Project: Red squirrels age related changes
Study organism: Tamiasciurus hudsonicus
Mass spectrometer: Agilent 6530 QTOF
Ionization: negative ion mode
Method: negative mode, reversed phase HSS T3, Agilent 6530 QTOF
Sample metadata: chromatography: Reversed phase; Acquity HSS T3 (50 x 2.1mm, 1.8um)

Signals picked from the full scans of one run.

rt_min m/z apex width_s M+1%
6.29 131.071 1.3e4 8 7
6.49 508.289 1.5e5 4 29
6.49 361.129 1.7e4 6 22
6.53 595.321 1.5e4 4 32
6.63 252.045 1.4e4 5 16
6.65 926.417 1.4e4 5 97
6.67 666.359 1.4e5 4 31
6.73 740.338 2.1e4 4 40
6.74 345.135 2.8e4 7 21
6.77 243.171 1.7e4 4 15
7.17 199.007 3.7e4 7 10
7.46 749.360 1.3e4 4 76
7.55 345.135 8.8e4 5 22
7.55 204.066 2.7e4 7 15
8.01 966.001 1.3e4 8 24
8.20 112.986 1.5e4 223 -
8.37 137.024 7.1e4 10 -
8.40 297.038 2.7e4 9 15
8.61 413.122 3.8e4 10 -
8.64 505.976 1.3e4 6 27
8.64 816.141 1.1e4 7 -
8.65 691.278 2.1e6 4 43
8.65 345.135 1.5e6 7 21
8.65 713.260 2.1e5 5 41
8.65 691.500 1.6e5 3 -
8.65 381.112 1.3e5 8 21
8.74 294.056 3.5e4 4 16
8.91 240.913 1.2e4 8 8
8.98 245.049 4.5e4 7 13
9.06 347.151 2.2e5 5 20
9.06 383.127 3.1e4 5 21
9.06 415.138 1.8e4 5 24
9.07 695.308 3.5e4 4 42
9.17 966.001 1.2e4 4 23
9.31 766.837 1.4e5 4 74
9.31 777.827 2.3e4 5 80
9.31 741.380 1.7e4 4 45
9.62 731.317 3.3e4 5 79
9.92 213.022 1.4e4 9 13
10.08 806.820 2.6e4 5 77
10.09 255.087 3.5e4 5 16
10.14 604.316 1.1e5 4 67
10.14 622.304 3.4e4 5 70
10.38 940.452 1.5e4 4 51
10.81 774.824 3.5e4 4 79
10.94 187.097 2.8e4 5 11
10.94 904.391 1.7e4 4 51
11.62 385.169 1.5e4 10 26
11.91 159.102 1.4e4 5 11
11.95 526.266 2.8e4 5 58
12.07 962.464 1.6e4 5 100
12.17 696.773 3.1e4 5 73
12.21 617.738 2.3e4 5 66
12.27 275.054 1.3e4 5 15
12.27 207.066 1.4e5 5 12
12.72 229.054 1.4e4 20 -
12.86 962.447 1.3e4 5 52
12.97 383.154 4.2e4 10 22
13.00 716.853 3.2e4 4 71
13.22 235.098 7.6e4 5 15
13.22 191.108 4.9e4 6 13
13.22 281.103 3.0e4 5 16
13.22 257.080 1.5e4 6 19
13.22 221.118 1.9e4 5 14
13.23 177.128 1.5e4 5 12
13.25 462.177 1.8e4 5 25
13.59 395.163 1.3e4 5 26
13.65 944.002 1.9e4 5 109
13.92 224.062 1.3e4 352 -
14.03 407.208 4.3e4 5 24
14.03 397.179 3.2e4 5 23
14.16 541.265 1.8e4 5 32
14.61 369.174 4.6e4 12 -
14.61 539.250 1.7e4 5 30
14.80 221.083 1.4e4 5 17
14.88 527.214 1.2e4 5 29
15.45 367.159 6.2e5 14 21
15.46 435.146 2.4e4 16 23
15.48 583.256 2.4e4 5 37
15.58 293.139 1.6e4 5 22
15.76 350.027 4.3e4 5 18
15.78 966.001 4.3e4 3 20
15.78 955.972 1.8e4 3 21
15.88 239.092 1.4e5 5 13
15.90 966.001 9.2e4 2 21
15.90 955.972 3.7e4 3 21
15.93 229.087 1.7e4 5 21
15.93 297.074 1.4e4 5 20
15.94 185.097 4.1e4 5 16
15.98 119.036 3.4e4 4 7
15.98 413.201 4.7e4 13 24
15.98 112.986 1.8e4 687 -
15.99 242.175 1.3e4 5 15
16.02 241.087 5.7e4 5 17
16.02 347.244 1.8e4 4 24
16.06 185.118 1.6e4 6 13
16.08 369.175 6.2e4 15 23
16.12 119.036 2.2e4 3 7
16.35 247.098 7.9e4 5 16
16.53 187.134 1.9e4 5 11
16.59 325.202 3.3e4 6 20
16.74 325.202 3.0e4 5 20
17.34 369.175 1.7e5 17 22
17.38 119.036 1.2e4 3 -
17.49 397.206 8.8e4 13 24
17.49 187.133 1.4e4 5 13
17.54 194.082 4.9e4 6 12
17.58 293.176 3.4e4 5 19
17.58 966.001 2.5e4 3 22
17.59 119.036 2.0e4 2 6
17.69 329.234 5.9e4 4 20
17.76 434.220 3.2e4 4 27
17.86 329.234 6.0e4 5 21
17.89 395.191 1.7e4 18 26
17.92 448.308 4.7e4 5 28
18.03 541.338 1.3e4 5 34
18.20 329.233 3.6e4 4 20
18.24 465.249 1.6e4 5 27
18.39 369.175 1.4e4 25 -
18.49 631.241 1.4e4 5 41
18.81 499.291 1.8e4 4 29
18.87 505.209 1.6e4 5 32
18.88 267.124 1.8e5 5 15
18.94 263.129 4.1e4 4 18
19.00 329.234 6.7e4 6 18
19.06 205.123 1.5e4 5 15
19.07 541.339 2.5e4 5 33
19.11 464.302 8.1e4 5 28
19.23 511.290 2.7e4 5 31
19.26 624.339 1.4e4 5 36
19.48 437.292 1.3e4 5 31
19.53 624.339 1.8e4 5 38
19.54 609.313 1.1e4 8 30
19.61 613.360 1.5e4 5 37
19.68 525.344 1.2e5 4 31
19.68 515.315 3.2e4 5 31
19.70 335.223 3.2e4 7 23
19.74 437.290 1.4e4 5 27
19.88 615.246 2.0e4 5 37
19.98 580.326 2.5e4 5 31
19.99 277.146 8.6e4 5 18
19.99 335.223 2.2e4 4 21
20.00 757.491 4.3e4 4 48
20.02 525.345 6.9e5 5 32
20.02 515.316 1.5e5 5 31
20.02 995.661 5.0e4 4 61
20.13 335.223 3.6e4 4 21
20.18 498.290 2.9e4 11 31
20.21 922.337 1.9e4 6 55
20.21 889.386 1.2e4 6 45
20.22 277.146 9.3e6 7 21
20.22 577.280 7.5e5 7 34
20.22 555.298 1.6e5 5 33
20.22 877.414 9.6e4 7 51
20.22 680.163 7.1e4 7 36
20.22 638.221 6.6e4 6 46
20.22 377.070 2.7e4 6 32
20.22 134.037 2.3e4 6 17
20.22 676.212 1.9e4 7 45
20.22 233.155 1.8e4 6 16
20.23 871.396 5.0e4 6 50
20.24 434.036 3.2e4 8 23
20.26 437.988 7.6e4 8 19
20.26 396.044 3.4e4 9 27
20.26 441.981 2.2e4 8 19
20.27 335.103 2.9e4 12 21
20.31 345.132 3.3e4 8 19
20.34 311.223 1.9e5 4 19
20.34 507.225 1.4e5 5 28
20.34 347.199 2.1e4 5 19
20.34 529.207 1.5e4 5 30
20.44 221.154 1.4e4 5 18
20.46 627.376 1.2e4 10 45
20.50 448.309 4.3e5 5 27
20.50 897.622 2.6e4 3 58
20.50 516.294 2.6e4 5 30
20.53 397.223 1.4e4 5 26
20.59 407.280 2.7e4 5 29
20.60 498.290 1.3e4 11 35
20.63 481.281 2.2e4 5 31
20.70 437.291 2.3e4 4 31
20.70 391.285 1.2e4 5 27
20.82 567.318 1.9e4 5 36
20.87 448.308 1.4e5 4 28
21.00 293.212 2.0e4 4 20
21.01 241.181 1.1e4 4 16
21.11 376.226 1.8e4 5 24
21.11 293.212 2.4e4 5 21
21.23 309.207 1.5e4 4 21
21.29 315.254 3.2e4 4 18
21.41 512.297 1.5e4 4 32
21.46 271.228 1.9e4 4 18
21.52 317.213 2.8e4 4 20
21.54 293.212 1.8e4 4 18
21.59 295.228 9.5e5 4 19
21.59 331.204 7.1e4 3 18
21.59 363.216 3.5e4 4 23
21.59 613.445 2.5e4 3 43
21.59 353.187 1.5e4 4 18
21.61 507.225 2.0e4 6 33
21.63 447.276 3.4e4 3 31
21.65 512.300 1.4e5 3 25
21.65 502.272 1.8e4 4 30
21.69 317.212 1.2e4 3 25
21.71 311.223 1.2e5 4 20
21.71 437.291 8.0e4 3 28
21.71 333.205 1.2e4 4 20
21.73 538.316 2.0e4 5 27
21.77 463.308 2.4e4 3 32
21.77 487.328 1.5e4 3 26
21.79 343.229 7.8e4 9 24
21.80 297.153 6.1e4 22 19
21.81 391.286 1.1e5 3 26
21.81 562.316 3.6e4 6 32
21.81 427.263 1.6e4 3 25
21.82 453.322 2.4e4 5 31
21.82 431.317 1.5e4 4 30
21.83 586.316 6.1e4 4 31
21.83 378.243 5.6e4 4 -
21.83 379.234 1.5e4 3 -
21.85 199.170 1.2e4 3 14
21.86 449.255 1.2e5 4 27
21.88 297.242 3.9e4 7 19
21.90 538.316 1.9e5 4 27
21.90 528.287 2.9e4 4 26
21.90 606.302 1.3e4 4 28
21.93 812.544 1.9e4 3 47
21.94 319.229 5.9e5 3 21
21.94 355.205 6.2e4 3 21
21.94 387.215 2.9e4 4 25
21.94 357.209 2.6e4 2 22
21.94 661.444 1.2e4 3 43
21.94 377.188 1.2e4 4 -
21.95 321.243 9.4e4 6 21
21.95 453.322 3.4e4 3 30
21.96 345.244 6.0e4 5 22
21.96 475.306 2.2e4 4 29
21.96 429.301 1.9e4 3 29
21.99 481.353 1.6e4 4 29
22.01 564.333 4.8e5 4 28
22.01 554.303 6.3e4 4 28
22.01 632.319 2.4e4 4 30
22.03 526.316 7.4e4 4 28
22.04 588.332 1.5e5 3 31
22.04 476.279 4.9e4 3 -
22.04 317.212 2.5e4 3 20
22.04 612.330 2.2e4 3 34
22.04 578.302 2.1e4 4 31
22.06 500.279 6.0e4 3 25
22.06 343.229 1.4e4 5 23
22.06 524.279 1.9e4 3 35
22.06 343.227 1.4e4 5 24
22.09 130.944 3.4e4 32 13
22.09 100.934 2.5e4 28 13
22.09 116.928 1.4e4 44 -
22.10 313.238 1.8e4 3 18
22.11 297.243 2.5e4 4 19
22.11 363.255 1.7e4 3 27
22.11 225.186 2.0e4 3 16
22.12 554.303 8.6e4 4 29
22.12 632.319 2.7e4 4 33
22.13 564.332 1.0e6 4 31
22.15 588.333 2.9e5 4 31
22.16 612.331 3.7e4 4 34
22.16 578.303 2.0e4 4 32
22.16 476.280 2.3e5 3 25
22.16 995.611 2.4e4 4 55
22.17 500.280 1.9e5 3 26
22.17 524.279 7.3e4 3 29
22.18 971.612 1.4e4 3 54
22.18 295.228 1.2e4 3 20
22.19 540.333 7.1e5 4 28
22.19 530.303 6.9e4 4 27
22.20 608.319 2.2e4 4 30
22.21 452.279 2.6e4 3 -
22.21 299.259 4.6e4 6 20
22.21 552.332 1.3e4 4 31
22.23 347.259 1.5e4 7 24
22.24 590.347 4.1e4 3 32
22.26 130.944 3.1e4 6 -
22.26 321.243 1.1e4 3 21
22.27 297.244 1.4e5 3 19
22.28 530.303 9.1e4 7 27
22.28 608.319 2.5e4 2 29
22.28 792.575 1.5e4 2 49
22.28 614.346 1.4e4 3 26
22.29 365.268 3.3e4 3 -
22.30 540.332 1.3e6 5 29
22.30 540.533 8.8e4 4 -
22.31 526.295 2.3e4 3 31
22.32 452.279 2.1e5 3 23
22.32 400.213 1.9e4 4 26
22.33 947.611 1.5e4 3 50
22.33 275.201 1.4e4 3 18
22.34 478.294 2.9e4 3 -
22.36 590.347 1.2e5 3 31
22.36 608.318 2.3e4 5 -
22.36 502.294 1.9e4 3 -
22.36 580.318 1.3e4 4 34
22.36 481.352 2.0e4 4 28
22.36 251.202 1.6e4 3 -
22.38 365.269 1.8e4 4 27
22.39 614.347 2.2e4 3 38
22.40 463.342 2.3e4 12 33
22.41 634.334 2.9e4 6 -
22.42 556.319 8.1e4 5 28
22.43 566.348 8.8e5 5 30
22.44 478.295 1.9e5 3 24
22.46 297.243 2.4e4 3 20
22.47 271.228 1.1e5 3 18
22.47 483.369 2.1e4 7 31
22.47 339.215 1.2e4 3 21
22.50 227.202 1.7e5 3 14
22.50 524.337 1.1e5 3 28
22.50 295.190 2.9e4 3 17
22.50 514.308 1.6e4 3 31
22.50 273.208 1.6e4 3 16
22.50 327.127 1.6e4 3 34
22.50 538.334 1.5e4 2 -
22.50 467.372 1.4e4 11 30
22.50 477.391 1.3e4 2 -
22.51 436.284 1.1e5 3 -
22.51 616.362 2.2e4 3 33
22.51 441.358 1.4e4 3 29
22.51 457.353 1.2e4 2 34
22.51 389.252 2.3e4 2 -
22.51 399.275 1.4e4 3 26
22.52 554.347 1.0e5 3 30
22.52 544.317 1.6e4 3 -
22.54 391.287 6.0e4 16 -
22.54 313.236 1.5e4 3 -
22.55 301.218 2.3e5 3 22
22.55 526.353 1.3e5 3 26
22.55 671.270 4.0e4 3 33
22.55 681.299 2.6e4 3 35
22.55 913.525 1.5e4 3 56
22.55 337.193 1.2e4 3 18
22.56 277.218 3.9e5 4 19
22.56 592.363 2.5e4 4 37
22.56 345.206 2.4e4 4 22
22.56 516.323 2.0e4 4 -
22.56 377.143 2.0e4 4 40
22.56 758.571 1.9e4 3 44
22.56 485.383 1.3e4 3 32
22.56 638.366 1.1e4 3 63
22.56 437.328 2.0e4 5 -
22.56 438.307 1.8e4 2 -
22.57 517.389 3.6e4 3 36
22.58 465.359 4.1e4 4 31
22.58 550.353 1.4e4 3 -
22.60 568.363 2.6e5 3 29
22.60 462.301 4.6e4 3 -
22.60 558.334 3.6e4 3 -
22.60 392.290 1.6e4 16 -
22.60 509.385 1.4e4 8 32
22.61 417.301 1.6e4 4 33
22.61 636.354 1.5e4 3 38
22.61 560.332 1.3e4 4 30
22.61 776.580 2.9e4 3 47
22.61 480.310 2.6e4 3 -
22.61 393.299 1.6e4 7 26
22.61 451.342 1.2e4 6 34
22.62 253.218 5.7e5 3 16
22.62 311.169 1.4e5 13 18
22.62 321.205 5.5e4 3 19
22.62 529.424 3.1e4 3 37
22.62 353.144 2.5e4 4 32
22.62 299.223 2.4e4 3 17
22.62 590.365 2.3e4 3 -
22.62 599.507 2.0e4 4 44
22.62 585.492 1.9e4 4 42
22.62 372.117 1.8e4 3 30
22.62 634.390 1.5e4 3 50
22.62 591.376 1.4e4 3 -
22.63 130.944 3.8e4 13 -
22.63 100.934 2.5e4 14 14
22.64 552.369 7.9e4 3 -
22.64 542.338 1.4e4 3 35
22.65 365.247 2.6e4 3 21
22.65 381.261 1.3e4 11 -
22.66 375.276 1.2e4 3 26
22.68 558.335 6.2e4 5 28
22.68 431.317 1.2e4 4 31
22.69 568.364 8.1e5 4 30
22.70 480.311 2.7e5 3 25
22.71 241.218 1.4e4 3 18
22.72 850.597 3.1e4 2 -
22.72 659.507 1.1e4 4 48
22.73 327.234 4.9e5 3 23
22.73 826.598 4.4e4 3 51
22.73 653.456 2.4e4 3 50
22.73 395.222 1.7e4 3 27
22.74 363.209 5.5e4 2 24
22.74 629.455 4.3e4 3 45
22.74 511.400 2.5e4 4 33
22.74 403.159 1.5e4 3 34
22.74 422.133 1.5e4 3 33
22.75 303.234 1.8e6 3 22
22.75 339.210 1.8e5 2 20
22.75 371.221 6.0e4 3 23
